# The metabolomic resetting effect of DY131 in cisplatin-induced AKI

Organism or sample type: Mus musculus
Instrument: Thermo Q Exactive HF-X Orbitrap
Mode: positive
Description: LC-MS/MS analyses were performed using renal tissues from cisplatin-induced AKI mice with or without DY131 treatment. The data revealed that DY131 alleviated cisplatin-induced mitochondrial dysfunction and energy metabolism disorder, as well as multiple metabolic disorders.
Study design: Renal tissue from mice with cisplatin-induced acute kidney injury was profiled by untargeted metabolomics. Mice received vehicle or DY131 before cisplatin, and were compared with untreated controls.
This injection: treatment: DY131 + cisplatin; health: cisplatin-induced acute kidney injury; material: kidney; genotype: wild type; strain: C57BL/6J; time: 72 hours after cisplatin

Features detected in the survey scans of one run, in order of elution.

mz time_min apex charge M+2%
76.0 0.15 8.7e3 - -
184.2 0.18 1.2e4 - -
336.3 0.18 5.4e3 - -
175.1 0.21 6.1e3 - -
104.1 0.22 2.2e5 - -
194.2 0.22 1.2e5 - -
137.0 0.24 2.0e5 - -
187.1 0.24 5.6e4 - -
208.2 0.26 1.8e5 - -
85.1 0.26 8.3e4 - -
685.2 0.27 8.6e3 - -
169.1 0.29 1.8e5 - -
256.3 0.29 6.9e4 - -
187.1 0.29 5.5e4 - -
204.1 0.29 8.3e3 - -
295.1 0.29 8.1e3 - -
279.1 0.29 7.8e3 - -
113.0 0.30 1.1e5 - -
325.2 0.30 8.8e3 - -
220.1 0.30 8.1e3 - -
121.0 0.32 1.6e4 - -
214.1 0.32 9.0e3 - -
72.1 0.32 7.0e3 - -
140.1 0.34 3.1e5 - -
137.0 0.34 2.1e5 - -
208.2 0.34 1.9e5 - -
194.2 0.34 1.2e5 - -
142.1 0.34 8.0e4 - -
236.1 0.34 3.4e4 - -
289.3 0.34 3.3e4 - -
280.2 0.34 6.5e3 - -
75.1 0.35 1.7e4 - -
133.1 0.37 8.3e4 - -
140.1 0.38 3.1e5 - -
85.1 0.38 8.7e4 - -
447.4 0.38 6.0e4 - -
180.1 0.38 1.8e4 - -
292.2 0.38 9.7e3 - -
491.3 0.40 1.0e5 - -
445.4 0.40 2.0e4 - -
282.1 0.41 2.7e5 - -
362.1 0.41 2.5e5 1 -
223.1 0.41 3.5e4 - -
236.1 0.41 3.0e4 - -
296.1 0.45 4.5e4 - -
416.2 0.45 4.1e4 - -
254.1 0.45 2.6e4 - -
137.0 0.46 1.6e5 - -
392.1 0.46 5.2e4 - -
367.3 0.46 4.4e4 - -
225.2 0.46 2.9e4 - -
364.1 0.48 2.9e5 - -
175.1 0.48 2.0e5 - -
85.1 0.48 9.2e4 - -
727.6 0.51 2.2e5 1 -
647.5 0.51 2.2e5 - -
399.3 0.51 1.8e5 - -
612.2 0.51 1.8e5 - -
535.4 0.51 1.3e5 - -
603.5 0.51 1.2e5 - -
880.7 0.51 1.2e5 - -
251.1 0.51 9.7e4 - -
591.4 0.51 6.7e4 - -
219.1 0.51 3.7e4 - -
117.1 0.51 3.6e4 - -
191.0 0.51 2.9e4 - -
684.6 0.52 3.9e5 - -
355.1 0.52 3.5e5 - -
538.2 0.52 2.3e5 - -
223.1 0.52 2.1e5 - -
828.6 0.52 2.1e5 - -
686.6 0.52 1.9e5 - -
322.1 0.52 1.7e5 - -
391.3 0.52 1.4e5 - -
777.2 0.52 1.2e5 - -
331.2 0.52 1.1e5 - -
149.1 0.52 1.1e5 - -
248.1 0.52 1.0e5 - -
441.3 0.52 1.0e5 - -
182.0 0.52 9.8e4 - -
645.5 0.52 9.3e4 - -
623.5 0.52 6.4e4 - -
625.5 0.52 5.8e4 - -
308.0 0.52 5.6e4 - -
699.6 0.52 4.8e4 - -
236.1 0.52 2.1e4 - -
311.2 0.54 3.9e5 - -
445.4 0.54 2.9e5 - -
176.1 0.54 2.4e5 - -
744.6 0.54 2.2e5 1 -
781.5 0.54 2.2e5 - -
444.4 0.54 2.1e5 - -
576.5 0.54 2.0e5 1 -
435.3 0.54 1.3e5 - -
341.3 0.54 1.1e5 - -
578.4 0.54 9.7e4 - -
287.2 0.54 5.1e4 - -
754.5 0.54 2.3e4 - -
383.3 0.55 2.6e5 - -
518.4 0.55 2.5e5 - -
161.1 0.55 2.1e5 1 -
670.6 0.55 2.0e5 1 23
165.1 0.55 1.4e5 - -
381.3 0.55 1.0e5 - -
243.2 0.55 8.5e4 - -
273.3 0.55 7.5e4 - -
427.3 0.55 3.8e4 - -
235.1 0.55 3.4e4 - -
418.2 0.57 3.4e5 - -
496.4 0.57 3.4e5 - -
133.1 0.57 2.9e5 - -
644.6 0.57 2.8e5 - -
173.1 0.57 2.3e5 - -
574.6 0.57 2.2e5 - -
503.3 0.57 2.1e5 - -
592.6 0.57 2.0e5 - -
163.1 0.57 2.0e5 - -
329.2 0.57 1.6e5 - -
149.1 0.57 1.5e5 - -
242.2 0.57 1.3e5 - -
107.1 0.57 1.2e5 - -
121.1 0.57 1.1e5 - -
319.2 0.57 1.1e5 - -
151.1 0.57 1.0e5 - -
189.1 0.57 7.0e4 - -
372.3 0.58 3.3e5 - -
373.1 0.58 1.7e5 - -
142.1 0.58 1.4e5 - -
225.1 0.58 1.1e5 - -
846.7 0.58 1.1e5 - -
159.1 0.58 1.0e5 - -
170.1 0.58 8.7e4 - -
753.5 0.58 6.0e4 - -
187.1 0.58 5.6e4 - -
163.9 0.60 3.9e5 - -
165.9 0.60 3.9e5 - -
293.2 0.60 1.8e5 - -
278.2 0.60 1.7e5 - -
167.9 0.60 1.5e5 - -
205.0 0.60 1.3e5 - -
327.2 0.60 1.3e5 - -
95.1 0.61 3.7e5 - -
211.2 0.61 3.1e5 - -
115.1 0.61 3.0e5 - -
105.1 0.61 2.3e5 - -
193.2 0.61 2.3e5 - -
119.1 0.61 2.1e5 - -
207.2 0.61 1.6e5 - -
157.0 0.61 1.2e5 - -
702.5 0.63 3.8e5 - -
191.1 0.63 3.7e5 - -
237.1 0.63 3.0e5 - -
217.2 0.63 2.9e5 - -
109.1 0.63 2.6e5 - -
254.3 0.63 1.5e5 - -
106.1 0.63 1.1e5 - -
858.6 0.64 3.8e5 - -
74.1 0.64 3.6e5 - -
196.1 0.64 2.5e5 - -
256.3 0.66 2.3e5 - -
71.1 0.66 8.1e4 - -
751.5 0.67 3.3e5 - -
625.5 0.67 1.5e5 - -
99.1 0.70 9.5e4 - -
408.4 0.73 1.1e5 - -
274.3 0.75 9.7e4 - -
838.6 0.76 2.6e5 1 -
361.3 0.76 1.6e5 - -
189.1 0.79 3.0e5 - -
196.1 0.79 2.3e5 - -
137.1 0.79 1.6e5 - -
155.1 0.79 7.0e4 - -
140.1 0.81 2.9e5 - -
171.1 0.81 1.7e5 - -
148.0 0.82 2.4e5 - -
698.6 0.82 1.1e5 - -
167.1 0.82 1.0e5 - -
89.1 0.82 8.7e4 - -
804.5 0.84 3.8e5 - -
138.1 0.84 1.6e5 - -
778.6 0.85 3.4e5 - -
325.2 0.85 2.7e5 - -
116.1 0.85 2.6e5 - -
233.1 0.85 2.2e5 - -
157.1 0.87 7.2e4 - -
158.1 0.88 2.4e5 - -
84.1 0.88 6.6e4 - -
86.1 0.90 1.9e5 - -
181.1 0.90 8.5e4 - -
358.4 0.91 3.6e5 - -
627.5 0.91 1.9e5 - -
99.1 0.91 1.6e5 - -
85.1 0.91 1.2e5 - -
150.1 0.91 8.1e4 - -
752.6 0.94 2.2e5 - -
295.1 0.94 1.7e5 - -
330.3 0.94 1.7e5 - -
88.1 0.94 1.0e5 - -
623.5 0.94 9.8e4 - -
208.2 0.96 3.4e5 - -
